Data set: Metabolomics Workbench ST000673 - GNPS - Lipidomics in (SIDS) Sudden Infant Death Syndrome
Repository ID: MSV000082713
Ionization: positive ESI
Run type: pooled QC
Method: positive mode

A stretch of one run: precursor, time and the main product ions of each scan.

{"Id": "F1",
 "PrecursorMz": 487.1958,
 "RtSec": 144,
 "productMz": [146.979, 219.051, 235.121, 341.300, 353.124, 367.271, 434.375, 443.255, 487.198],
 "abundance": [4, 9, 1, 7, 14, 3, 2, 7, 100]}

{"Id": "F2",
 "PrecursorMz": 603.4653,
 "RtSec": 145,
 "productMz": [321.210, 603.461],
 "abundance": [100, 94]}

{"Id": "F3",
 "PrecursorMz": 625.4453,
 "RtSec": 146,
 "productMz": [104.111, 184.073, 343.198, 506.362, 524.370, 525.371, 526.377, 563.314, 608.509, 625.444],
 "abundance": [3, 7, 3, 4, 68, 13, 17, 7, 2, 100]}

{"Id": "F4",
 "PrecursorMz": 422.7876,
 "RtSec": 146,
 "productMz": [162.944, 184.072, 192.960, 240.098, 282.164, 296.064, 321.207, 322.217, 323.225, 422.793],
 "abundance": [8, 14, 7, 30, 10, 11, 16, 7, 29, 100]}

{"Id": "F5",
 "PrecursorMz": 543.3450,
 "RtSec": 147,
 "productMz": [104.108, 162.947, 240.101, 341.307, 447.212, 459.219, 506.290, 506.358, 513.807, 543.343],
 "abundance": [7, 2, 2, 3, 1, 3, 2, 11, 5, 100]}

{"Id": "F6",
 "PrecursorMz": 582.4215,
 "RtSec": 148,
 "productMz": [104.108, 184.073, 506.358, 524.371, 582.424],
 "abundance": [3, 10, 7, 100, 14]}

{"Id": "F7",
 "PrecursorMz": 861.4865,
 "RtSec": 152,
 "productMz": [506.355, 513.804, 524.368, 532.276, 543.343, 543.847, 546.350, 562.326, 861.490],
 "abundance": [4, 3, 4, 2, 100, 8, 2, 4, 89]}

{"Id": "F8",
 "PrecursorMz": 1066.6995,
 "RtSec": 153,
 "productMz": [428.374, 429.373, 430.380, 487.280, 524.372, 546.351, 547.359, 637.301, 654.327, 1066.706],
 "abundance": [3, 3, 3, 2, 3, 44, 4, 7, 2, 100]}

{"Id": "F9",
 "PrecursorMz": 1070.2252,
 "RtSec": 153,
 "productMz": [487.275, 488.278, 524.371, 546.353, 547.353, 548.354, 659.267, 659.289, 844.568, 1070.223],
 "abundance": [21, 8, 7, 100, 38, 4, 5, 9, 13, 32]}

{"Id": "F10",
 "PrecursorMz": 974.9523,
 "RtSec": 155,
 "productMz": [581.240, 637.303, 638.307, 639.307, 654.328, 655.336, 659.286, 660.290, 966.443, 974.956],
 "abundance": [13, 100, 15, 5, 19, 4, 72, 7, 4, 65]}

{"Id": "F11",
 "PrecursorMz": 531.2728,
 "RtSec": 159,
 "productMz": [119.085, 133.065, 135.079, 235.147, 243.102, 263.128, 307.118, 397.200, 411.181, 531.274],
 "abundance": [56, 11, 2, 3, 2, 9, 5, 11, 7, 100]}

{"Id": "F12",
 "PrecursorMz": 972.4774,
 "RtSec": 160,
 "productMz": [581.240, 637.304, 638.310, 654.332, 655.332, 972.478],
 "abundance": [13, 100, 8, 31, 3, 29]}

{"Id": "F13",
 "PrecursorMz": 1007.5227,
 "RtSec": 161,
 "productMz": [369.297, 370.299, 371.306, 637.306, 638.315, 654.339, 655.334, 724.404, 947.515, 1007.518],
 "abundance": [92, 95, 37, 100, 25, 27, 20, 58, 35, 39]}

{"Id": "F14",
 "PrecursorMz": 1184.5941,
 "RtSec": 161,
 "productMz": [119.087, 397.201, 411.179, 531.273, 548.299, 637.302, 654.331, 1184.597],
 "abundance": [3, 5, 3, 100, 7, 19, 6, 48]}

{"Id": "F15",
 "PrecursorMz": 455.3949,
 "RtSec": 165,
 "productMz": [59.062, 321.201, 335.226, 392.357, 414.268, 419.396, 420.350, 437.337, 438.366, 455.392],
 "abundance": [4, 7, 9, 6, 16, 8, 24, 12, 8, 100]}

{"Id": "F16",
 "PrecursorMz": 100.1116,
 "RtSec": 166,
 "productMz": [53.043, 54.896, 55.057, 58.069, 59.064, 83.087, 100.114],
 "abundance": [3, 3, 93, 4, 2, 65, 100]}

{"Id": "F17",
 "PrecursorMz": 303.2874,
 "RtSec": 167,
 "productMz": [59.071, 89.062, 107.069, 163.077, 180.982, 228.128, 268.195, 303.284],
 "abundance": [10, 12, 46, 33, 34, 29, 31, 100]}

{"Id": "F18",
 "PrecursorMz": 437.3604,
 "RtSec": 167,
 "productMz": [181.026, 308.113, 377.052, 402.345, 419.355, 420.263, 420.314, 420.337, 420.365, 437.358],
 "abundance": [2, 3, 2, 5, 2, 20, 4, 3, 3, 100]}

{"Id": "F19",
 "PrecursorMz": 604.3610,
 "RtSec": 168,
 "productMz": [74.099, 119.086, 323.275, 324.282, 411.178, 531.277, 544.389, 546.354, 586.490, 604.363],
 "abundance": [20, 5, 5, 6, 3, 11, 5, 8, 4, 100]}

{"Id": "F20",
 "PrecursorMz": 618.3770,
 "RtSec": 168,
 "productMz": [88.077, 88.113, 119.085, 263.128, 337.234, 338.236, 397.201, 411.180, 531.274, 618.372],
 "abundance": [4, 31, 3, 2, 2, 2, 2, 2, 14, 100]}

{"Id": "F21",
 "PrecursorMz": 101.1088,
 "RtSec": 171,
 "productMz": [55.058, 56.060, 59.065, 60.048, 84.087, 84.094, 101.109],
 "abundance": [6, 14, 38, 4, 2, 7, 100]}

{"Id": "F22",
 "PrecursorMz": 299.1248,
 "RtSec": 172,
 "productMz": [59.065, 130.940, 153.013, 156.100, 171.110, 187.001, 243.064, 263.235, 282.283, 299.121],
 "abundance": [9, 75, 9, 9, 26, 100, 64, 9, 28, 63]}

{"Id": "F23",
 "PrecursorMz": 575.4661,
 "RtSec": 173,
 "productMz": [223.057, 321.027, 335.174, 433.154, 433.333, 447.344, 459.376, 539.447, 557.452, 575.465],
 "abundance": [3, 3, 4, 29, 5, 2, 2, 5, 16, 100]}

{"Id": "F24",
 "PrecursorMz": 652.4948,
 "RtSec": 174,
 "productMz": [133.083, 177.111, 309.279, 353.295, 579.235, 592.306, 617.491, 635.298, 635.473, 652.499],
 "abundance": [2, 2, 59, 2, 2, 3, 2, 7, 16, 100]}

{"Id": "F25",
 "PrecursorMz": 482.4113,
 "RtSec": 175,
 "productMz": [133.089, 283.171, 297.154, 341.296, 419.371, 429.369, 447.382, 464.399, 465.357, 465.382],
 "abundance": [31, 83, 96, 57, 24, 89, 100, 22, 25, 77]}

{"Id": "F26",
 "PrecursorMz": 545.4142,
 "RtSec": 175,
 "productMz": [165.031, 183.040, 229.001, 273.185, 295.220, 321.240, 379.108, 435.167, 474.442, 545.414],
 "abundance": [3, 11, 20, 2, 6, 5, 7, 71, 2, 100]}

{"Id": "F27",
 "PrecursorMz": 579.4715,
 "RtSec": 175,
 "productMz": [59.063, 458.205, 519.258, 525.473, 534.270, 534.307, 543.478, 544.483, 561.494, 579.475],
 "abundance": [8, 4, 7, 8, 11, 4, 4, 5, 56, 100]}

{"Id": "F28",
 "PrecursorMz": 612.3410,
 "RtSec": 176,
 "productMz": [279.232, 297.241, 315.253, 418.382, 419.376, 559.390, 559.472, 577.479, 595.494, 612.344],
 "abundance": [100, 64, 49, 21, 42, 23, 41, 57, 77, 79]}

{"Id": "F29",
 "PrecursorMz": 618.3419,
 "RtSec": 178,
 "productMz": [88.077, 88.113, 119.086, 263.128, 337.236, 338.236, 397.201, 435.170, 531.277, 545.276],
 "abundance": [8, 100, 7, 5, 5, 3, 5, 7, 38, 2]}

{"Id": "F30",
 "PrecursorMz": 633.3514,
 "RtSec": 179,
 "productMz": [88.113, 102.129, 103.088, 353.204, 435.161, 436.156, 436.178, 534.279, 571.149, 616.175],
 "abundance": [39, 67, 43, 29, 48, 30, 35, 100, 26, 85]}
